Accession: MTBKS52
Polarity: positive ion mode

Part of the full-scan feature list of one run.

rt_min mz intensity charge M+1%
15.97 617.538 2.8e1 - -
15.97 714.628 2.4e1 - -
15.97 556.431 1.6e1 - -
15.98 565.519 3.7e1 - -
15.98 520.458 3.2e1 - -
15.98 563.501 3.2e1 - -
15.98 112.521 2.6e1 - -
15.98 528.512 2.6e1 - -
15.99 632.561 5.7e1 - -
15.99 522.465 5.6e1 - -
15.99 510.469 4.2e1 - -
15.99 670.564 2.5e1 - -
15.99 541.527 2.3e1 - -
15.99 102.133 2.3e1 - -
15.99 653.622 2.2e1 - -
15.99 631.552 2.2e1 - -
16.00 568.543 7.4e1 - -
16.00 661.389 4.3e1 - -
16.00 615.357 3.8e1 - -
16.00 652.611 3.5e1 - -
16.00 546.473 3.3e1 - -
16.00 611.578 3.0e1 - -
16.00 485.311 2.9e1 - -
16.00 583.564 2.6e1 - -
16.00 521.447 2.5e1 - -
16.00 726.627 1.7e1 - -
16.01 590.527 7.3e1 - -
16.01 540.512 5.8e1 - -
16.01 228.192 4.7e1 - -
16.01 688.617 3.5e1 - -
16.01 569.555 3.0e1 - -
16.01 647.567 2.9e1 - -
16.01 597.576 2.5e1 - -
16.01 575.503 2.3e1 - -
16.01 411.221 2.1e1 - -
16.01 182.189 1.8e1 - -
16.01 687.606 1.5e1 - -
16.02 538.491 6.0e1 - -
16.02 636.591 5.9e1 - -
16.02 397.272 5.3e1 - -
